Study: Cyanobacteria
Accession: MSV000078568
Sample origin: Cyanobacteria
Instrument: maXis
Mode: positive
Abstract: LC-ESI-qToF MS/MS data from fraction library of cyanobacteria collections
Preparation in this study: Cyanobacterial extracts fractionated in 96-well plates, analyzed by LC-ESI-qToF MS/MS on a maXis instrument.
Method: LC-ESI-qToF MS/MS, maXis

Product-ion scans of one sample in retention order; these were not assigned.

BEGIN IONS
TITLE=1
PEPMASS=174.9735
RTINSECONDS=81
97.9948 861
98.9937 79
99.9913 73
106.9995 935
107.9982 77
116.0058 999
117.0006 129
124.0274 100
125.0122 284
128.9486 91
137.0012 479
138.9520 77
138.9979 71
143.9883 85
146.0058 424
147.0077 155
158.0031 73
173.0743 76
END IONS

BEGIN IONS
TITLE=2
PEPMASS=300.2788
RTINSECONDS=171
140.1433 75
141.1505 14
142.1312 14
151.9893 14
159.0126 14
212.0343 14
221.1159 22
223.9414 23
235.1674 34
239.1136 15
243.1468 16
257.2458 20
263.7319 51
264.2336 20
271.1031 15
280.0287 17
291.7601 15
300.2780 999
END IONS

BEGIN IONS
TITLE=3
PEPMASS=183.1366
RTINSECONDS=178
97.9673 173
102.9604 103
112.9599 105
126.0270 116
133.0555 168
135.1159 144
138.1028 109
145.0298 142
153.0588 173
156.1409 186
157.1422 146
159.0078 144
159.9679 133
162.9836 101
165.0931 101
171.0690 116
181.1237 122
183.1359 999
END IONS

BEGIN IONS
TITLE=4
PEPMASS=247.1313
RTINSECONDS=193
105.0714 72
119.0850 104
126.0337 60
129.0999 69
157.1064 73
163.1152 60
163.1452 61
168.0988 62
177.0542 94
179.0768 66
180.0610 67
197.1062 74
204.1065 366
205.1151 88
216.0645 74
221.2383 75
231.1365 106
247.1290 999
END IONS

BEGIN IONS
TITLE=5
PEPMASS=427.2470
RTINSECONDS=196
114.0696 92
153.0687 116
161.0951 81
171.0144 86
185.0926 74
203.1024 97
226.9527 74
233.1228 73
245.1160 76
247.1283 999
248.1333 117
273.1489 140
320.9096 74
351.1287 83
361.1646 73
401.7124 78
409.2267 81
427.2456 102
END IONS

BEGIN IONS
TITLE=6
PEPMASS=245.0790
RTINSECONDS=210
142.1503 56
153.0267 58
162.9732 71
168.0369 54
168.9145 58
169.1559 59
181.0157 75
183.1641 63
187.0718 60
190.9793 54
203.1027 296
205.0677 60
207.1364 55
214.0536 65
219.2092 57
221.1170 105
243.1327 125
245.0771 999
END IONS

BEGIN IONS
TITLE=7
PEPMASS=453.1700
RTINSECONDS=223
107.0827 61
163.1225 77
193.0507 75
203.1032 69
232.1849 77
247.1047 80
259.0693 63
259.1590 64
268.1298 86
273.1491 71
333.1722 60
342.2316 66
353.8980 58
383.2101 74
388.8842 61
445.1393 64
451.2314 63
453.1673 999
END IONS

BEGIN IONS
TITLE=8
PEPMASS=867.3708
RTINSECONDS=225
223.1107 55
253.1041 62
304.1633 58
406.3538 61
417.1691 57
437.1933 209
453.1685 999
453.2588 57
454.1697 287
455.1614 188
455.1967 112
527.3057 61
529.1995 62
541.2725 57
571.8841 77
643.3894 97
754.3306 64
803.3087 61
END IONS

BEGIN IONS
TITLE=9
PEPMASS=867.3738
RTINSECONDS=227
230.1366 42
437.1946 125
438.1985 55
453.1681 999
453.2206 47
454.1725 314
455.1689 104
END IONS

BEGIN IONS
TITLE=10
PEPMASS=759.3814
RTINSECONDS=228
158.2084 51
165.0960 44
175.1148 49
245.1844 62
335.0167 45
349.9441 44
397.4479 45
423.8541 56
430.9106 42
437.1954 999
438.1958 331
439.2082 120
454.2855 43
477.7861 48
575.2728 62
593.0565 51
614.2688 44
662.3676 56
END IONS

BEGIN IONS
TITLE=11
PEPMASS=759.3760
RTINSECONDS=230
209.9299 46
259.1715 41
311.2252 40
348.2913 82
400.9149 48
437.1937 999
438.1996 224
439.1975 141
440.3395 41
453.1783 44
488.2659 42
666.1830 41
698.7396 42
756.4097 59
END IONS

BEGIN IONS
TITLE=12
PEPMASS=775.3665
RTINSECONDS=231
128.9597 59
201.0856 65
204.9793 63
237.8353 54
327.1182 51
361.1608 56
401.1848 52
437.1934 999
438.1974 179
439.2019 100
453.1653 98
457.2380 54
593.1382 51
613.0010 55
696.5634 65
715.1071 63
733.9105 63
761.8313 51
END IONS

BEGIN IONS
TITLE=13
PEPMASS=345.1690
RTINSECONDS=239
107.0493 43
108.0566 58
110.0623 47
123.0441 43
177.0504 41
189.1244 41
191.0700 43
193.0808 42
193.1168 62
206.0863 45
281.9184 52
297.1878 61
299.2012 62
303.1636 43
313.8923 61
343.1331 41
343.2169 78
345.1674 999
END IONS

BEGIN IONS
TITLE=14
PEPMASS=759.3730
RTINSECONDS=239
437.1923 999
438.1971 357
439.2022 112
END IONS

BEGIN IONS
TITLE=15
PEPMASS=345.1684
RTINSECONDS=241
122.0725 32
133.1060 30
135.0717 30
136.0484 29
149.0584 53
163.0766 27
185.1277 28
191.0999 30
193.0477 34
203.1142 32
205.0861 49
206.0978 27
220.0911 32
276.0045 30
303.1551 48
322.9128 34
343.1534 50
345.1678 999
END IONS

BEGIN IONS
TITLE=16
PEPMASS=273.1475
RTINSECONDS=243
135.0851 77
137.1036 49
142.0744 67
145.0649 46
147.1136 52
162.9827 77
163.1072 61
173.1340 48
185.0981 67
185.1306 68
191.1424 67
199.1137 67
209.1435 54
228.0996 44
248.9759 76
253.2050 45
271.1309 134
273.1452 999
END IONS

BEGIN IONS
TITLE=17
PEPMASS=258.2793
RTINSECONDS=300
105.0735 66
121.1096 78
123.0817 65
135.0558 65
135.1175 69
166.1716 66
167.1428 70
190.9848 67
215.1399 67
216.1454 66
217.1102 65
219.1208 73
230.1089 69
235.0228 66
252.9611 69
256.2623 100
256.3047 198
258.2784 999
END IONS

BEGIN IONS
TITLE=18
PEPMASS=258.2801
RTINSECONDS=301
113.1320 67
117.0908 58
130.0718 70
149.0616 55
155.1067 70
173.1526 57
179.9644 69
197.9733 75
210.1260 60
214.1729 61
215.1390 118
218.9469 57
229.0955 57
233.1541 57
240.2292 71
256.2597 98
256.2973 151
258.2783 999
END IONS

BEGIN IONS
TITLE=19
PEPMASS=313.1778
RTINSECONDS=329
83.0665 64
142.0176 70
166.0922 89
168.9878 61
186.9032 71
203.0294 62
204.0175 80
230.0065 76
230.8857 76
235.1311 59
240.9889 67
267.9310 59
270.9136 58
277.9263 80
292.9864 56
296.9104 67
311.1729 83
313.1764 999
END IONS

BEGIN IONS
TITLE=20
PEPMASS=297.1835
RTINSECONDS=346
123.0817 89
158.9645 78
161.1001 64
162.0945 62
163.1452 61
207.0876 64
219.9553 62
220.9482 62
225.0587 83
229.0805 64
232.9525 70
237.1144 64
243.1377 69
251.2010 86
258.2733 109
261.2165 62
287.1389 99
297.1819 999
END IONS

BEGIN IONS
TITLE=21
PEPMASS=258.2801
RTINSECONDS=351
121.1047 62
148.0429 67
162.9445 56
163.1122 59
165.1010 59
178.9491 63
185.1305 60
191.0509 75
197.0309 56
201.1000 70
205.0820 60
237.0195 60
242.1736 65
245.8983 69
256.1589 82
256.2586 88
256.3005 494
258.2802 999
END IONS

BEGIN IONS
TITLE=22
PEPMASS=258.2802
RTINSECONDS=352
107.0804 47
146.0110 42
164.1562 40
181.1364 41
189.1630 46
201.1224 43
205.0792 45
206.0809 49
213.1694 43
215.9799 39
219.0974 44
219.9378 41
220.1120 40
226.1261 40
255.2933 45
256.2630 129
256.3002 207
258.2791 999
END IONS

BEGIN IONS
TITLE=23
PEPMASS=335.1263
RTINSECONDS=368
162.9064 49
165.1214 51
171.1237 52
174.0023 59
177.8671 64
190.9766 60
203.1682 53
204.0486 73
212.9862 67
219.1090 56
219.8609 55
251.1632 74
255.1246 52
267.0876 53
311.8822 71
333.1617 93
333.2051 195
335.1255 999
END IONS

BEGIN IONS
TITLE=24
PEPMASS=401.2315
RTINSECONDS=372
95.0484 21
105.0713 21
167.1067 19
177.0880 20
201.0826 23
209.0943 19
235.0592 19
236.0734 30
261.1456 23
263.0305 22
273.0828 22
284.2758 25
301.1447 35
320.3177 21
386.9313 22
399.2136 37
399.2465 29
401.2290 999
END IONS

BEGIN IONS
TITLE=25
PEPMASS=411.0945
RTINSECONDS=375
123.1216 108
129.0684 97
140.9641 123
161.0953 112
227.1073 164
289.0988 102
301.1390 190
302.1422 177
323.0492 102
325.1812 102
329.0544 121
333.8701 115
335.1223 177
376.2238 121
409.2398 160
409.3722 104
409.4193 201
411.0926 999
END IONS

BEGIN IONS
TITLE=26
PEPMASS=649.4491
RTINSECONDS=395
96.9968 103
119.0806 83
135.0511 81
251.1442 93
261.9666 99
310.1413 91
330.8943 75
344.2186 83
411.1454 91
412.8785 77
447.9019 85
458.1960 109
503.0609 75
538.7969 75
545.3911 75
585.0179 79
596.2687 95
649.4481 999
END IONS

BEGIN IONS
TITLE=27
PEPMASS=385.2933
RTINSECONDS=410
95.0873 86
100.0759 92
151.1172 84
184.0921 82
188.1186 88
215.1353 92
233.9196 75
249.7490 103
271.3165 73
285.1426 82
340.2055 84
342.2297 82
349.0953 78
356.1628 73
364.9265 97
382.3141 76
383.2260 197
385.2924 999
END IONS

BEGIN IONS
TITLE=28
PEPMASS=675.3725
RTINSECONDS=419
193.1664 72
292.1518 68
319.1148 61
327.3374 70
332.1332 78
341.2059 118
343.1630 66
345.2530 63
349.1756 999
350.1798 418
353.2079 66
362.8303 65
366.2808 68
385.2261 63
563.1063 68
601.0696 70
626.3423 78
673.4548 78
END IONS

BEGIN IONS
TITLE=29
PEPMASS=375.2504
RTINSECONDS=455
103.0515 90
165.1243 86
175.1439 102
192.1145 80
205.0802 86
226.9501 98
245.1084 100
255.1792 117
281.1811 80
291.1160 90
304.1320 74
306.9012 74
307.1906 88
357.2324 57
358.2348 88
369.9708 86
373.2356 213
375.2500 999
END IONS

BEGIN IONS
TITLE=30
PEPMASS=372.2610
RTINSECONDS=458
122.0616 200
165.1241 200
169.0888 200
269.2618 175
291.1667 240
293.1432 185
370.2536 150
372.2661 999
END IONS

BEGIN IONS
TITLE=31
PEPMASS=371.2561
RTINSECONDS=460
107.0845 51
131.0704 51
135.0788 59
137.0594 61
149.0546 53
157.0788 50
161.1003 63
216.9199 69
220.9337 66
244.0171 53
244.0792 53
263.7772 70
273.1793 57
312.9062 77
329.1989 59
344.8360 54
369.1626 51
371.2556 999
END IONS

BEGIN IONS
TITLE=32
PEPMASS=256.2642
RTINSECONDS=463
95.0891 25
102.0897 25
103.0957 27
109.1081 39
127.1511 30
130.1172 25
135.0834 40
146.0685 31
148.1421 25
161.1352 32
180.9835 27
186.1844 32
189.1271 28
191.1057 32
198.1357 26
201.1680 29
216.1551 27
256.2639 999
END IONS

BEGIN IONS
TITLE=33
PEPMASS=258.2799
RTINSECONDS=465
98.0444 47
105.0694 55
117.0931 72
119.0850 49
161.1305 49
175.1484 85
188.9877 49
202.1595 53
203.1399 49
205.1019 72
211.1198 51
219.9406 66
221.0637 52
228.1255 65
232.2454 53
251.0749 52
256.2628 999
258.2774 814
END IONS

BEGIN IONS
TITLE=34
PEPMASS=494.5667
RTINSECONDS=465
158.9651 138
193.1556 99
226.9511 109
242.2867 86
288.9083 97
290.1214 78
348.2963 82
362.9218 74
401.7005 72
468.2798 88
491.2921 76
491.3496 76
492.9965 72
494.5667 999
END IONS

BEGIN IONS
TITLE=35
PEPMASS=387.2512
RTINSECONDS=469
181.0823 181
217.1215 257
218.1255 156
229.1229 112
262.1860 124
269.1514 116
273.1435 137
287.1558 114
299.1628 999
300.1706 213
301.1702 106
301.2162 155
312.3291 133
369.2383 350
370.2367 151
385.2318 202
385.2866 135
387.2499 727
END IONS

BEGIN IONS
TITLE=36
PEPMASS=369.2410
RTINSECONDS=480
109.0667 78
135.0814 76
169.1199 75
187.1428 64
213.1259 67
219.0975 61
260.1372 61
265.0492 70
285.2404 62
289.1893 71
293.2148 71
299.2024 67
343.9644 68
353.1160 73
366.3232 76
367.2216 96
367.2342 92
369.2418 999
END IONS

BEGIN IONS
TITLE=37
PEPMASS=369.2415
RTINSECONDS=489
129.0706 92
143.0845 76
145.1057 94
158.9652 86
161.0978 90
181.0962 78
186.9195 94
203.1031 78
209.1529 105
270.2784 74
284.2935 94
300.9123 78
301.2127 82
307.2093 76
325.2158 90
367.1734 90
367.2687 94
369.2422 999
END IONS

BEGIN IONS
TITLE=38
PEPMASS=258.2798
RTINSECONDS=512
68.9436 64
105.9547 62
135.0766 56
155.1812 79
157.0637 73
159.1230 70
162.9242 68
189.1629 59
189.9768 64
201.1111 54
240.8004 54
244.0542 73
256.2608 50
256.3002 159
258.2782 999
END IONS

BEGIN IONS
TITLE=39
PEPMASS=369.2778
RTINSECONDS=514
91.0895 50
201.1742 73
220.9364 53
258.2851 56
295.0748 56
296.2912 40
301.2125 84
313.8748 64
329.9428 54
331.3072 56
344.1301 50
351.2667 49
354.3721 115
367.2414 40
369.2771 999
END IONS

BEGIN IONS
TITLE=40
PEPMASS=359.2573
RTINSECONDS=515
120.0773 71
133.1036 78
156.1394 69
158.9674 81
165.0905 68
185.1275 68
189.1598 63
194.0082 63
215.1904 61
226.9485 150
267.2629 66
268.2823 73
288.9187 61
294.9411 65
317.2012 61
333.0878 69
335.0996 68
359.2546 999
END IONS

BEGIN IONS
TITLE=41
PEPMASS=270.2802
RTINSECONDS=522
122.0636 41
123.1170 54
153.1251 37
155.1066 32
165.1263 38
229.0713 35
231.8480 33
261.1424 33
270.2787 999
END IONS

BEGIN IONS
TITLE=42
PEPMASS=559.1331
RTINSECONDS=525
162.0337 44
220.9352 52
225.0677 52
276.1206 48
292.2559 114
301.2093 72
302.2099 46
303.2180 42
357.8998 59
359.2565 45
361.1570 44
384.2897 44
485.3458 41
501.1299 49
548.9154 46
555.8102 48
557.2047 47
559.1311 999
END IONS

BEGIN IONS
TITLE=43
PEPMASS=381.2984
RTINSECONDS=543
109.1006 239
109.1213 39
110.1064 51
127.1156 45
132.9822 46
226.9559 38
235.1329 37
256.2866 38
270.3145 38
273.1458 42
303.2439 37
331.2894 44
334.2775 37
337.8860 40
351.2745 43
354.3474 53
365.3404 52
381.2957 999
END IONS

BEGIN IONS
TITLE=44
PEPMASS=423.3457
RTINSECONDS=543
132.9868 65
144.9979 95
165.1267 63
185.9847 56
220.9426 89
243.9362 54
288.9264 128
295.2050 59
353.1907 63
375.2916 63
379.8124 81
421.2260 38
423.3445 999
END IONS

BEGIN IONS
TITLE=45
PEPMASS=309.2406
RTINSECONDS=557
106.9588 80
144.1028 60
162.9954 53
165.0703 44
179.1036 49
200.8882 53
219.8757 46
245.9982 53
247.1264 67
255.0834 51
260.8956 42
274.9182 56
293.2840 62
294.8972 46
307.1438 76
307.1988 51
307.2285 57
309.2412 999
END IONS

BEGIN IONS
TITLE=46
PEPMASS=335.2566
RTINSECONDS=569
120.0885 30
149.8551 29
167.1790 38
178.1195 46
184.8978 38
186.1340 33
201.0378 40
209.1494 32
212.8586 30
250.8544 32
279.1620 32
282.7114 39
306.2910 31
314.6831 35
316.8795 34
333.1738 54
333.3676 44
335.2558 999
END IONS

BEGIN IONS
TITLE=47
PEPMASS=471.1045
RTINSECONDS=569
116.0574 70
146.1168 72
172.1158 271
173.1166 70
174.1183 65
203.1031 85
205.9409 69
268.0352 86
285.0252 62
286.0326 62
287.0415 63
336.8369 69
468.8217 48
469.3015 86
471.1046 999
END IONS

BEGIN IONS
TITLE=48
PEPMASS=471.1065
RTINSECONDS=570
90.9776 17
116.0532 64
165.0909 24
165.1266 17
172.1145 189
173.1200 40
201.1790 16
241.1127 18
268.0260 31
284.0987 17
286.0352 24
288.0312 17
330.1169 17
417.2422 16
467.3248 17
468.5647 19
469.2873 18
471.1063 999
END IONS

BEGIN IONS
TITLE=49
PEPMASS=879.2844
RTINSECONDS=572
116.0513 60
172.1137 224
173.1185 48
226.9536 40
471.1047 999
472.1088 303
473.1030 669
474.1062 209
475.1017 62
476.0988 53
END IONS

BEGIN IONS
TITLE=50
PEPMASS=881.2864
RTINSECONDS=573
116.0511 47
172.1171 107
226.9485 53
286.0378 48
471.1043 999
472.1068 210
473.1009 642
474.1039 177
475.0992 169
744.9893 43
END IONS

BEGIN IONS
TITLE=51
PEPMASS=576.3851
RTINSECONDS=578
158.9677 62
221.1141 46
221.1378 54
226.9510 111
235.1298 48
263.1278 64
275.1692 44
277.1073 48
312.0758 43
371.8255 44
470.9887 50
508.2440 45
565.3975 53
565.8849 51
573.9055 44
574.3039 42
574.4018 155
576.3832 999
END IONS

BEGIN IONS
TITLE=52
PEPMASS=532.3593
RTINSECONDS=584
191.1798 82
268.2953 61
298.1696 58
311.9344 73
330.9155 95
339.2841 71
425.8877 61
477.3498 57
508.1710 58
514.4446 73
519.3996 94
521.3638 79
521.8746 58
529.3730 55
529.4769 60
530.3772 60
530.5235 44
532.3559 999
END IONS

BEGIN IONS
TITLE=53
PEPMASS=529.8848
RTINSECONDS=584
144.0787 613
184.9082 397
226.9585 477
282.3154 352
283.8899 590
358.7737 420
387.2835 443
395.2279 999
398.2368 431
429.3242 477
433.2592 431
498.9794 420
507.2696 465
521.3639 579
521.8655 409
522.3658 397
527.3312 397
END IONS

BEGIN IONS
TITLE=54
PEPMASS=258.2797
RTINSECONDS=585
139.9943 85
141.9509 74
189.1655 62
191.1195 69
216.8932 75
229.2160 66
238.2558 74
256.2642 118
256.3050 44
258.2779 999
END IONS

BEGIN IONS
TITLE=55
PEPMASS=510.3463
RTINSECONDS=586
144.0766 58
158.9652 53
226.9499 100
254.1340 53
257.3071 52
306.7579 68
311.1553 55
322.1268 57
339.1823 55
373.2123 97
410.4641 53
453.7818 60
472.0997 66
499.3551 80
499.8622 73
507.5731 82
508.5804 999
510.3443 723
END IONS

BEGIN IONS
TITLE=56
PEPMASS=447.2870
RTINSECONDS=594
126.0427 48
187.0356 597
188.0395 41
226.9459 132
242.9288 82
256.8378 50
317.7726 64
334.8159 48
343.2334 46
381.3107 48
407.9112 55
447.2866 999
END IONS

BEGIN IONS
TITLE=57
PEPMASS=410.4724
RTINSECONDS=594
260.0759 59
271.3099 68
321.2075 75
335.3150 81
339.1234 84
371.1629 61
410.4706 999
END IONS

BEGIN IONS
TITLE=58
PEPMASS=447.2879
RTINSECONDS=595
66.9357 76
80.0505 46
158.9677 53
162.9064 51
179.1382 68
187.0361 420
188.0453 46
199.1146 57
205.0535 61
226.9462 78
243.9404 37
323.2207 57
334.8197 46
381.2908 55
444.4528 38
445.3138 43
447.2886 999
END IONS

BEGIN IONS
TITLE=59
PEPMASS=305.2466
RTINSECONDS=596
118.1291 54
216.8992 30
257.0388 29
261.1426 37
268.7980 32
303.2470 37
305.2447 999
END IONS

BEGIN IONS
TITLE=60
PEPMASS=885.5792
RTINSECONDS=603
413.2642 325
414.2659 101
494.5648 127
495.2993 999
495.5677 82
496.3029 309
497.3033 107
885.5721 77
END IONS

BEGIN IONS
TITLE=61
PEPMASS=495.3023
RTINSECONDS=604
220.9457 5
223.0717 6
226.9527 14
242.2863 17
243.2938 6
270.3095 7
287.1863 5
294.9395 7
414.2697 6
424.4316 6
495.3003 999
END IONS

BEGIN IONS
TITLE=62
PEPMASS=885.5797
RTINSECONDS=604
413.2639 380
414.2663 90
494.5657 228
495.2988 999
495.5683 109
496.3010 429
497.3039 120
885.5801 87
END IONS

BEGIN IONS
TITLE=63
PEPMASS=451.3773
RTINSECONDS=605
301.1450 42
413.2658 732
414.2710 150
451.3754 999
END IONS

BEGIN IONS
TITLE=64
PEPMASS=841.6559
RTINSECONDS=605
158.9617 120
171.0430 95
189.0068 78
226.9509 411
301.1458 136
308.8947 75
316.1179 86
346.7972 84
354.8943 71
364.9340 71
413.2677 999
414.2678 386
415.2734 100
451.3775 976
452.3754 111
566.8960 124
634.8798 118
774.4465 76
END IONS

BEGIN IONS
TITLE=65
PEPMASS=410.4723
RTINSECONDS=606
95.0853 79
109.0991 71
110.1052 100
127.1137 163
171.0040 105
171.9996 73
200.0567 73
201.8625 127
231.0851 84
268.2631 73
285.2837 79
301.1403 245
367.2227 84
370.4296 98
370.6824 82
371.1704 92
408.2569 75
410.4693 999
END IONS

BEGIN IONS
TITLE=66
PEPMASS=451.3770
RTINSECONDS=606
108.9522 28
136.0869 35
236.9487 28
250.9169 27
259.0335 28
286.3130 25
310.8073 26
320.8664 26
334.9467 27
349.2643 24
381.2874 27
382.2975 23
402.8536 27
413.2644 547
414.2710 94
449.2039 41
449.2925 27
451.3765 999
END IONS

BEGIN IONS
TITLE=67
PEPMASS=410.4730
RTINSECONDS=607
97.0967 108
109.1008 213
181.1575 120
243.9419 108
301.1366 389
302.1524 129
393.3617 85
408.2671 164
410.4702 999
END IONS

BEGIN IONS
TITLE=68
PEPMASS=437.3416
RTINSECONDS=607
123.1147 58
150.1351 62
184.8898 43
186.9001 67
187.1151 68
200.9019 67
241.9193 55
320.8669 42
360.3249 68
378.1803 51
381.8001 104
391.1198 54
417.3427 56
434.7023 64
437.3379 999
END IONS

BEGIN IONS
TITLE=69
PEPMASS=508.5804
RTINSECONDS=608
172.1170 46
256.2625 63
274.8057 46
284.3295 56
289.8127 43
306.8920 80
343.1262 55
381.2754 60
413.1856 45
413.2619 68
413.4972 45
466.9795 47
471.1003 50
489.8192 46
492.5638 45
496.2094 45
506.5556 78
508.5776 999
END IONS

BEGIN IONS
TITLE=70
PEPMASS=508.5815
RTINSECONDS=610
186.8839 39
187.1915 44
226.9464 66
236.2387 42
256.2630 39
270.3206 71
271.3393 43
341.8446 39
371.1638 56
413.2702 90
439.1457 45
442.8530 52
464.5094 42
487.8349 50
489.7887 43
492.5564 40
497.2477 40
508.5785 999
END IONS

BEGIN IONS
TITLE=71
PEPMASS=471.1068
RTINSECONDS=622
116.0521 144
172.1133 308
172.1499 106
173.1180 90
218.0697 77
242.9758 75
252.8750 85
286.0327 83
296.2102 96
346.9446 81
403.7843 87
421.9043 83
428.9857 94
431.3221 79
447.4965 79
469.3289 77
469.3820 718
471.1033 999
END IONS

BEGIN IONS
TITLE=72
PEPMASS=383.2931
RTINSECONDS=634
175.9135 74
182.8923 74
246.8385 72
285.1391 76
317.9926 92
340.3596 92
343.1338 84
366.3687 80
381.2916 299
383.2925 999
END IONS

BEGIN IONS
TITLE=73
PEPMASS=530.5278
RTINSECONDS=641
158.9626 76
182.8978 73
226.9508 163
261.9056 85
264.8708 66
270.1377 74
329.2492 78
332.9904 67
338.8378 69
362.9245 92
431.9148 67
447.3716 71
449.4030 71
498.8985 67
528.2637 80
528.5540 140
528.6175 73
530.5273 999
END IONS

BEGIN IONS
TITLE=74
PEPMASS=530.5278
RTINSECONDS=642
158.9640 250
184.8817 79
226.9507 227
243.9451 79
259.1431 78
339.8280 76
352.8842 89
362.9272 129
371.2811 78
395.9021 76
398.3718 76
415.7799 104
436.3192 87
498.9010 91
527.2674 87
528.2771 87
528.5478 131
530.5253 999
END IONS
